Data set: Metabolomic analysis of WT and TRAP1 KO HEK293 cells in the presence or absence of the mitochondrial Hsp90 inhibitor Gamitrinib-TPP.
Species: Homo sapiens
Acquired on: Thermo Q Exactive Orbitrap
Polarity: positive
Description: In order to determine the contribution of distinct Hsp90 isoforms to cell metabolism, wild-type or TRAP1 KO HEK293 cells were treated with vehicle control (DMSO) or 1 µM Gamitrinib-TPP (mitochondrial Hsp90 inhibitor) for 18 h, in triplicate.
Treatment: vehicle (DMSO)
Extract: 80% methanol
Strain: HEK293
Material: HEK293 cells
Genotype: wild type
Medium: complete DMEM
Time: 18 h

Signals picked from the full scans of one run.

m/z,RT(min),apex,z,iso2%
127.039,12.70,2.1e4,-,-
304.032,12.70,2.1e4,-,-
157.134,12.70,2.1e4,-,-
255.024,12.70,1.8e4,-,-
140.071,12.70,1.7e4,-,-
248.087,12.72,1.9e5,1,-
221.077,12.72,1.2e5,-,-
253.008,12.72,7.6e4,-,-
114.055,12.72,3.4e4,-,-
244.191,12.72,3.3e4,-,-
231.026,12.74,7.8e4,-,-
414.884,12.74,5.8e4,-,-
248.053,12.74,4.6e4,-,-
263.028,12.74,4.4e4,-,-
684.255,12.74,4.2e4,-,-
300.983,12.74,3.2e4,-,-
158.118,12.74,2.8e4,-,-
430.861,12.74,2.5e4,-,-
373.911,12.74,2.5e4,-,-
182.045,12.74,2.5e4,-,-
440.846,12.74,2.0e4,-,-
141.102,12.74,2.0e4,-,-
204.095,12.74,1.9e4,-,-
654.770,12.77,7.2e4,-,-
556.793,12.77,4.6e4,-,-
476.826,12.77,4.4e4,-,-
203.007,12.77,3.1e4,-,-
193.032,12.77,3.0e4,-,-
634.796,12.77,2.7e4,-,-
413.887,12.77,2.3e4,-,-
316.961,12.77,2.1e4,-,-
146.980,12.79,1.1e5,-,-
400.900,12.79,7.3e4,-,-
196.961,12.79,6.4e4,-,-
514.837,12.79,4.5e4,-,-
233.059,12.79,4.1e4,-,-
140.011,12.79,3.6e4,-,-
671.797,12.79,3.3e4,-,-
653.786,12.79,2.6e4,-,-
311.964,12.79,2.3e4,-,-
440.840,12.79,2.0e4,-,-
88.039,12.79,1.8e4,-,-
173.056,12.79,1.7e4,-,-
392.915,12.81,2.4e4,-,-
120.966,12.81,2.2e4,-,-
228.232,12.81,2.1e4,-,-
409.941,12.81,1.8e4,-,-
144.982,12.83,2.2e5,-,-
454.816,12.83,5.9e4,-,-
658.741,12.83,4.6e4,-,-
493.854,12.83,4.2e4,-,-
629.840,12.83,3.4e4,-,-
104.107,12.83,3.1e4,-,-
213.016,12.83,3.0e4,-,-
161.993,12.83,2.7e4,-,-
98.984,12.83,2.6e4,-,-
680.723,12.83,2.2e4,-,-
610.851,12.83,2.0e4,-,-
294.938,12.83,2.0e4,-,-
100.021,12.83,1.7e4,-,-
202.107,12.83,1.7e4,-,-
353.920,12.85,1.8e5,-,-
540.834,12.85,8.8e4,-,-
531.864,12.85,6.7e4,-,-
218.943,12.85,6.0e4,-,-
116.011,12.85,4.8e4,-,-
811.729,12.85,3.5e4,-,-
192.025,12.85,3.3e4,-,-
507.918,12.85,2.6e4,-,-
214.014,12.85,2.1e4,-,-
782.715,12.85,1.9e4,-,-
200.032,12.85,1.8e4,-,-
224.128,12.85,1.7e4,-,-
573.820,12.87,7.8e4,-,-
414.897,12.87,5.2e4,-,-
536.819,12.87,4.9e4,-,-
396.861,12.87,4.8e4,-,-
816.685,12.87,3.4e4,-,-
260.053,12.87,2.9e4,-,-
697.793,12.87,2.8e4,-,-
539.837,12.87,2.5e4,-,-
256.928,12.87,2.4e4,-,-
418.865,12.87,1.9e4,-,-
153.066,12.87,1.8e4,-,-
732.772,12.87,1.7e4,-,-
557.860,12.89,5.7e4,-,-
492.008,12.89,3.8e4,-,-
323.090,12.89,3.3e4,-,-
680.766,12.89,2.8e4,-,-
638.741,12.89,2.0e4,-,-
206.066,12.92,3.7e4,-,-
702.748,12.92,3.4e4,-,-
243.026,12.94,1.2e5,-,-
578.775,12.94,9.2e4,1,-
283.019,12.94,8.0e4,-,-
100.039,12.94,3.1e4,-,-
384.872,12.94,2.1e4,-,-
125.082,12.94,1.8e4,-,-
676.752,12.96,6.8e4,-,-
357.934,12.96,3.7e4,-,-
460.824,12.98,2.1e5,-,-
291.130,12.98,1.5e5,1,-
278.063,12.98,5.3e4,-,-
410.123,12.98,3.3e4,-,-
617.827,12.98,2.6e4,-,-
464.839,12.98,2.3e4,-,-
374.850,12.98,2.2e4,-,-
736.719,12.98,1.7e4,-,-
242.642,13.00,9.5e4,2,-
261.037,13.00,9.1e4,-,-
562.816,13.00,5.1e4,-,-
476.798,13.00,3.7e4,-,-
600.756,13.00,3.1e4,-,-
584.798,13.00,2.1e4,-,-
678.759,13.00,2.0e4,-,-
600.800,13.02,2.8e4,-,-
838.668,13.02,2.4e4,-,-
498.809,13.07,7.3e4,-,-
534.856,13.07,2.5e4,-,-
656.778,13.07,2.4e4,-,-
580.783,13.07,2.0e4,-,-
358.876,13.09,2.5e5,-,-
240.925,13.09,2.0e5,-,-
338.902,13.09,7.9e4,-,-
460.867,13.09,4.4e4,-,-
436.879,13.09,4.3e4,-,-
219.005,13.09,3.9e4,-,-
482.806,13.09,3.6e4,-,-
416.872,13.09,3.5e4,-,-
558.801,13.09,3.5e4,-,-
256.899,13.09,3.3e4,-,-
698.734,13.09,3.3e4,-,-
308.075,13.09,2.2e4,-,-
379.916,13.09,1.9e4,-,-
299.951,13.09,1.8e4,-,-
282.924,13.11,2.9e4,-,-
618.768,13.11,1.7e4,-,-
305.080,13.13,6.4e4,-,-
397.145,13.13,1.7e4,-,-
273.037,13.15,1.3e5,-,-
367.135,13.15,7.5e4,-,-
313.029,13.15,5.8e4,-,-
622.782,13.15,3.3e4,-,-
237.016,13.15,3.0e4,-,-
308.074,13.15,2.6e4,-,-
117.102,13.15,2.1e4,-,-
724.730,13.15,1.9e4,-,-
290.063,13.15,1.9e4,-,-
424.156,13.15,1.8e4,-,-
243.074,13.18,1.7e5,-,-
291.047,13.20,4.2e4,-,-
258.110,13.20,1.7e4,-,-
274.092,13.22,3.0e4,-,-
436.866,13.24,1.8e4,-,-
427.095,13.24,1.7e4,-,-
316.894,13.24,1.7e4,-,-
158.922,13.26,7.8e4,-,-
265.056,13.26,3.1e4,-,-
396.832,13.26,3.0e4,-,-
520.791,13.26,2.4e4,-,-
482.996,13.26,2.0e4,-,-
348.070,13.26,1.9e4,-,-
426.091,13.26,1.8e4,-,-
332.095,13.28,1.9e5,1,-
500.023,13.28,6.4e4,-,-
190.071,13.28,5.4e4,-,-
500.817,13.28,4.7e4,-,-
304.906,13.28,3.8e4,-,-
452.054,13.28,2.7e4,-,-
644.764,13.28,2.0e4,-,-
380.858,13.31,1.9e5,-,-
478.835,13.31,8.8e4,-,-
360.883,13.31,5.7e4,-,-
418.843,13.31,5.3e4,-,-
504.831,13.31,2.5e4,-,-
229.980,13.31,1.8e4,-,-
207.998,13.33,9.1e4,-,-
159.076,13.33,8.1e4,-,-
278.910,13.33,4.2e4,-,-
310.132,13.33,3.2e4,-,-
402.840,13.33,2.8e4,-,-
142.050,13.33,1.9e4,-,-
520.834,13.33,1.7e4,-,-
262.907,13.35,1.9e5,-,-
278.881,13.35,3.8e4,-,-
458.861,13.35,3.2e4,-,-
564.798,13.35,2.8e4,-,-
88.039,13.35,2.5e4,-,-
440.825,13.35,2.2e4,-,-
459.172,13.35,2.0e4,-,-
303.047,13.37,6.6e4,-,-
296.098,13.37,6.2e4,-,-
382.865,13.37,2.6e4,-,-
353.119,13.39,1.1e5,1,-
343.040,13.39,2.1e4,-,-
272.053,13.39,1.8e4,-,-
462.850,13.39,1.7e4,-,-
323.091,13.41,2.8e4,-,-
178.993,13.41,2.3e4,-,-
118.123,13.41,1.7e4,-,-
